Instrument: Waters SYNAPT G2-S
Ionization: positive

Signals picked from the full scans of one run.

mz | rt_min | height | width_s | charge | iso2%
99.969 | 0.17 | 3.4e2 | 22 | - | -
145.929 | 0.17 | 8.5e1 | 11 | - | -
242.888 | 0.20 | 2.8e2 | 9 | - | -
140.960 | 0.22 | 2.8e2 | 8 | - | -
348.069 | 0.22 | 9.3e1 | 10 | - | -
392.809 | 0.26 | 1.7e2 | 16 | - | -
189.935 | 0.26 | 1.6e2 | 16 | - | -
248.864 | 0.26 | 1.0e2 | 8 | - | -
158.004 | 0.28 | 1.9e2 | 8 | - | -
361.792 | 0.28 | 1.2e2 | 13 | - | -
99.936 | 0.28 | 9.1e1 | 9 | - | -
156.042 | 0.30 | 1.8e2 | 24 | - | -
260.884 | 0.30 | 1.2e2 | 12 | - | -
323.834 | 0.33 | 1.7e2 | 5 | - | -
179.927 | 0.35 | 1.9e2 | 14 | - | -
101.964 | 0.35 | 1.7e2 | 9 | - | -
158.948 | 0.35 | 1.4e2 | 7 | - | -
125.971 | 0.35 | 1.2e2 | 7 | - | -
208.943 | 0.36 | 2.5e2 | 19 | - | -
175.920 | 0.36 | 2.4e2 | 14 | - | -
277.877 | 0.36 | 2.4e2 | 8 | - | -
173.930 | 0.36 | 1.5e2 | 18 | - | -
196.887 | 0.36 | 1.2e2 | 14 | - | -
233.916 | 0.36 | 8.9e1 | 9 | - | -
196.909 | 0.36 | 5.9e1 | 5 | - | -
242.881 | 0.38 | 2.1e2 | 4 | - | -
92.966 | 0.38 | 1.9e2 | 20 | - | -
309.850 | 0.38 | 1.6e2 | 12 | - | -
247.863 | 0.38 | 9.6e1 | 11 | - | -
158.973 | 0.38 | 9.6e1 | 20 | - | -
192.943 | 0.40 | 3.3e2 | 17 | - | -
114.961 | 0.40 | 3.1e2 | 14 | - | -
412.766 | 0.40 | 1.6e2 | 13 | - | -
170.096 | 0.40 | 1.2e2 | 13 | - | -
127.956 | 0.42 | 2.2e2 | 11 | - | -
269.915 | 0.42 | 2.1e2 | 8 | - | -
244.865 | 0.42 | 1.9e2 | 25 | - | -
173.078 | 0.42 | 1.7e2 | 15 | - | -
155.974 | 0.42 | 1.7e2 | 24 | - | -
178.910 | 0.42 | 1.0e2 | 13 | - | -
214.897 | 0.42 | 1.0e2 | 13 | - | -
231.896 | 0.42 | 8.6e1 | 11 | - | -
295.836 | 0.46 | 2.8e2 | 17 | - | -
170.976 | 0.46 | 2.0e2 | 12 | - | -
251.907 | 0.46 | 9.7e1 | 9 | - | -
330.814 | 0.47 | 1.9e2 | 10 | - | -
140.961 | 0.47 | 1.6e2 | 5 | - | -
172.861 | 0.47 | 9.5e1 | 12 | - | -
259.895 | 0.49 | 2.2e2 | 9 | - | -
413.270 | 0.49 | 1.8e2 | 10 | - | -
411.755 | 0.49 | 1.6e2 | 5 | - | -
293.854 | 0.51 | 1.7e2 | 12 | - | -
114.966 | 0.52 | 5.1e2 | 11 | - | -
182.962 | 0.52 | 4.9e2 | 4 | - | -
319.954 | 0.52 | 2.2e2 | 16 | - | -
183.114 | 0.52 | 1.9e2 | 10 | - | -
133.928 | 0.52 | 1.9e2 | 5 | - | -
191.141 | 0.52 | 1.7e2 | 7 | - | -
156.890 | 0.52 | 1.1e2 | 20 | - | -
253.834 | 0.52 | 8.5e1 | 13 | - | -
173.871 | 0.54 | 2.1e2 | 16 | - | -
138.988 | 0.54 | 2.1e2 | 13 | - | -
277.445 | 0.56 | 3.6e2 | 20 | - | -
100.932 | 0.56 | 2.6e2 | 17 | - | -
240.886 | 0.56 | 2.3e2 | 21 | - | -
248.863 | 0.56 | 1.5e2 | 13 | - | -
114.948 | 0.56 | 1.4e2 | 10 | - | -
98.971 | 0.58 | 3.8e2 | 9 | - | -
209.929 | 0.58 | 3.4e2 | 7 | - | -
193.906 | 0.58 | 1.7e2 | 6 | - | -
260.886 | 0.58 | 1.6e2 | 11 | - | -
214.916 | 0.58 | 1.4e2 | 10 | - | -
261.908 | 0.58 | 1.2e2 | 16 | - | -
208.940 | 0.58 | 9.0e1 | 13 | - | -
158.962 | 0.60 | 1.8e2 | 9 | - | -
126.988 | 0.60 | 1.5e2 | 17 | - | -
234.861 | 0.60 | 1.4e2 | 4 | - | -
151.923 | 0.61 | 3.7e2 | 7 | - | -
140.993 | 0.61 | 2.0e2 | 7 | - | -
138.971 | 0.61 | 1.8e2 | 19 | - | -
161.095 | 0.61 | 1.7e2 | 35 | - | -
280.869 | 0.61 | 1.4e2 | 10 | - | -
73.937 | 0.61 | 1.1e2 | 14 | - | -
136.061 | 0.62 | 3.3e2 | 5 | - | -
412.761 | 0.62 | 1.1e2 | 7 | - | -
293.841 | 0.62 | 1.0e2 | 12 | - | -
273.896 | 0.62 | 1.0e2 | 7 | - | -
183.112 | 0.64 | 3.1e2 | 5 | - | -
236.938 | 0.68 | 2.4e2 | 13 | - | -
209.980 | 0.68 | 8.6e1 | 7 | - | -
197.129 | 0.69 | 1.6e2 | 4 | - | -
131.951 | 0.69 | 1.3e2 | 17 | - | -
318.790 | 0.69 | 1.2e2 | 8 | - | -
101.940 | 0.71 | 1.9e2 | 21 | - | -
317.050 | 0.71 | 1.1e2 | 8 | - | -
96.972 | 0.72 | 1.6e2 | 14 | - | -
323.831 | 0.72 | 1.3e2 | 20 | - | -
189.937 | 0.74 | 2.2e2 | 5 | - | -
193.906 | 0.74 | 1.6e2 | 8 | - | -
206.917 | 0.74 | 1.1e2 | 8 | - | -
